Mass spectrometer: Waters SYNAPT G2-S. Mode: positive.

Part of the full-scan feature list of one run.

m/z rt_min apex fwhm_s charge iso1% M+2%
350.101 6.50 4.5e3 20 1 20 8
535.087 6.50 3.3e3 15 - - -
275.069 6.50 2.9e3 20 - - -
497.132 6.52 3.6e3 18 - - -
519.113 6.52 3.5e3 15 1 24 -
171.113 6.52 3.2e3 12 1 17 -
453.142 6.52 3.0e3 15 1 27 -
422.100 6.52 2.3e3 21 1 31 -
146.117 6.55 2.7e4 13 1 7 1
176.128 6.60 5.8e3 14 1 11 -
130.050 6.60 2.6e3 15 1 8 -
101.060 6.71 1.1e4 13 1 7 -
252.144 6.71 4.6e3 7 - - -
160.133 6.72 1.4e5 13 1 7 1
217.154 6.75 2.3e4 13 1 12 -
294.144 6.75 1.1e4 7 1 17 -
259.165 6.75 4.1e3 10 1 17 -
407.183 6.75 3.6e3 6 1 20 -
340.186 6.77 4.6e3 11 1 19 -
170.092 6.80 1.4e4 15 1 7 -
288.228 6.80 9.8e3 10 1 18 -
168.066 6.80 3.5e3 10 - - -
203.139 6.80 3.1e3 19 - - -
258.110 6.86 3.8e4 6 1 8 -
297.144 6.86 2.1e4 6 1 14 2
104.107 6.86 1.5e4 6 1 6 -
281.149 6.86 1.1e4 11 1 15 -
233.149 6.86 4.7e3 7 1 11 -
393.168 6.86 3.5e3 6 1 21 -
279.133 6.86 2.3e3 5 1 17 -
317.161 6.87 3.8e3 10 1 21 -
311.160 6.87 2.6e3 10 1 25 -
189.123 6.89 1.9e4 6 1 10 -
229.118 6.89 1.3e4 7 1 13 3
129.102 6.89 7.8e3 6 1 7 -
254.102 6.89 2.6e3 11 1 19 -
274.092 6.91 3.3e3 16 1 20 -
168.077 6.96 4.1e3 13 1 9 -
267.201 6.98 2.7e4 5 - - -
130.086 6.98 6.5e3 17 1 11 -
267.159 6.99 6.1e3 14 1 8 -
316.175 6.99 4.3e3 18 1 19 -
229.118 7.02 1.4e4 8 - - -
393.168 7.02 2.4e3 5 - - -
266.160 7.04 2.6e4 7 - - -
297.144 7.04 1.5e4 7 1 17 -
156.102 7.04 2.5e3 8 1 13 -
342.154 7.06 1.0e4 8 1 17 3
381.079 7.06 9.3e3 16 1 16 9
365.105 7.07 1.7e4 17 - - -
353.134 7.09 3.5e3 11 1 17 -
707.220 7.09 2.4e3 14 1 31 8
267.134 7.12 1.8e6 15 1 12 1
318.191 7.12 1.3e4 6 1 16 4
172.097 7.12 6.0e3 16 1 11 -
126.091 7.12 4.0e3 15 - - -
223.144 7.12 3.3e3 15 1 14 -
225.123 7.12 3.3e3 15 - - -
262.103 7.16 3.4e3 5 1 14 -
170.092 7.18 4.6e3 10 - - -
229.118 7.19 4.1e4 7 1 11 1
132.065 7.19 4.5e3 7 - - -
357.167 7.23 3.4e3 7 1 28 -
360.201 7.23 2.8e3 9 1 19 -
262.128 7.24 4.8e3 8 1 13 -
182.081 7.29 2.6e4 6 1 9 -
304.175 7.34 3.1e4 6 1 14 2
254.102 7.34 3.9e3 27 1 17 -
218.114 7.34 2.8e3 5 - - -
196.097 7.36 1.2e4 5 1 10 1
361.171 7.36 2.9e3 18 - - -
260.149 7.38 2.8e3 6 - - -
422.144 7.39 5.5e3 6 1 22 -
392.134 7.41 2.1e4 5 1 22 4
422.195 7.41 3.1e3 6 1 20 -
340.063 7.43 2.4e3 4 - - -
289.150 7.44 1.5e4 5 - - -
334.186 7.44 9.5e3 6 1 18 -
261.145 7.44 3.6e3 5 1 15 -
328.139 7.46 4.0e3 11 1 22 -
291.155 7.46 3.0e3 5 1 14 -
283.042 7.46 2.9e3 6 1 13 -
356.182 7.46 2.9e3 6 1 16 -
382.077 7.48 2.4e4 5 1 18 -
206.045 7.48 1.1e4 6 1 10 -
266.123 7.50 4.5e3 14 - - -
248.113 7.51 2.6e4 8 1 11 2
260.149 7.51 3.2e3 5 - - -
304.139 7.51 2.3e3 6 1 14 -
268.079 7.56 2.4e3 6 - - -
212.053 7.59 3.7e3 7 1 16 -
130.050 7.59 2.9e3 7 - - -
286.139 7.70 1.6e4 27 1 14 -
332.170 7.70 3.5e3 7 1 25 -
189.087 7.70 3.3e3 26 1 11 -
241.130 7.73 1.4e4 10 1 16 -
212.053 7.73 4.1e3 5 - - -
413.239 7.75 4.8e3 6 1 17 -
343.161 7.75 3.4e3 16 1 21 -
290.160 7.76 7.4e4 6 1 12 2
314.123 7.76 9.5e3 10 1 16 3
437.239 7.76 4.5e3 5 1 32 -
138.091 7.76 3.1e3 10 1 8 -
284.043 7.76 2.9e3 8 1 14 -
121.065 7.76 2.5e3 12 - - -
255.134 7.84 4.3e4 7 1 12 2
210.112 7.84 4.1e3 8 - - -
175.071 7.86 8.3e3 13 - - -
157.061 7.86 2.8e3 13 - - -
356.133 7.90 3.0e3 12 1 24 -
276.144 7.93 7.3e4 5 1 11 1
262.128 7.93 2.2e4 4 1 12 1
227.113 7.93 3.3e3 13 1 17 -
334.186 7.98 6.7e3 5 1 14 -
176.066 8.02 6.5e3 5 1 6 -
223.119 8.03 3.4e3 4 1 9 -
178.071 8.03 2.6e3 8 1 10 -
453.124 8.07 3.0e4 11 1 18 4
259.129 8.07 1.0e4 13 1 10 -
213.123 8.07 4.7e3 11 1 13 -
277.093 8.11 4.9e3 11 1 16 -
124.087 8.11 2.8e3 55 - - -
144.065 8.13 2.3e3 6 - - -
303.155 8.15 5.8e3 5 1 22 2
306.154 8.18 9.3e3 6 1 18 3
473.175 8.18 3.0e3 5 - - -
467.249 8.20 4.8e4 11 1 20 4
453.233 8.22 2.8e3 5 1 30 -
365.173 8.23 2.2e4 11 1 17 5
177.039 8.23 2.5e3 5 - - -
384.114 8.25 4.2e3 5 1 23 -
338.144 8.27 2.3e3 8 1 19 -
350.180 8.30 4.5e3 11 - - -
212.055 8.30 2.8e3 4 - - -
261.144 8.32 2.8e4 5 1 10 -
245.113 8.38 1.1e4 6 1 13 -
298.052 8.38 5.0e3 11 1 12 11
297.144 8.40 8.3e4 38 1 13 2
473.175 8.40 2.5e4 8 1 18 4
254.102 8.40 3.8e3 37 1 23 -
226.107 8.40 3.7e3 56 - - -
319.149 8.43 3.5e3 8 1 20 -
163.060 8.45 2.4e3 13 1 9 -
351.158 8.47 8.5e3 14 1 20 9
527.156 8.47 5.5e3 13 1 22 9
543.130 8.47 4.2e3 13 1 22 -
325.112 8.47 4.2e3 12 1 18 -
248.112 8.48 9.1e3 5 1 7 -
274.102 8.48 3.4e3 5 1 13 -
191.066 8.50 4.4e3 10 1 8 -
145.061 8.50 2.5e3 10 - - -
332.156 8.52 6.5e3 6 1 15 3
203.150 8.54 8.9e4 6 1 8 1
172.108 8.54 8.0e3 7 1 9 -
116.070 8.54 4.8e3 8 - - -
133.097 8.54 2.6e3 8 - - -
158.128 8.55 3.5e3 6 1 9 -
271.103 8.57 3.0e3 4 1 12 -
707.995 8.65 1.3e4 8 1 21 27
593.001 8.65 9.4e3 9 1 26 23
822.989 8.65 7.9e3 9 1 31 31
478.007 8.65 5.2e3 9 1 17 17
248.021 8.65 4.9e3 10 - - -
363.015 8.65 3.9e3 11 - - -
535.504 8.65 2.9e3 7 1 56 10
765.490 8.65 2.8e3 7 - - -
650.498 8.65 2.7e3 8 - - -
333.140 8.97 3.3e4 4 1 14 2
412.122 8.99 6.4e3 4 1 20 3
319.160 8.99 3.0e3 12 - - -
130.086 9.00 1.2e4 16 1 8 -
353.112 9.00 5.9e3 5 1 14 -
250.093 9.00 3.7e3 9 1 7 -
225.123 9.02 3.1e4 10 1 11 1
399.143 9.02 3.3e3 10 1 25 9
428.175 9.07 3.9e3 7 1 14 -
247.140 9.07 2.5e3 9 1 21 -
410.164 9.07 2.5e3 6 - - -
219.133 9.11 2.3e3 10 1 13 -
332.330 9.20 2.8e4 55 - - -
180.088 9.22 7.4e3 7 1 10 2
205.154 9.24 2.6e3 22 1 10 -
309.165 9.26 4.2e3 13 1 15 -
837.296 9.26 3.3e3 10 1 45 11
297.144 9.27 6.5e4 44 1 12 2
226.107 9.27 3.0e3 47 - - -
291.155 9.27 2.6e3 14 - - -
289.048 9.29 2.3e3 8 1 14 -
254.102 9.31 4.1e3 45 - - -
526.125 9.32 4.0e3 7 1 22 12
333.334 9.34 6.8e3 55 - - -
341.046 9.39 2.4e3 11 - - -
262.139 9.41 5.3e3 12 1 13 -
242.161 9.49 3.5e3 10 1 11 -
469.104 9.52 1.6e4 7 1 18 11
175.119 9.59 3.0e3 10 - - -
423.007 9.64 2.7e4 4 1 11 3
615.033 9.64 8.6e3 4 1 17 -
404.996 9.64 6.1e3 6 1 14 -
215.016 9.64 5.1e3 5 1 7 -
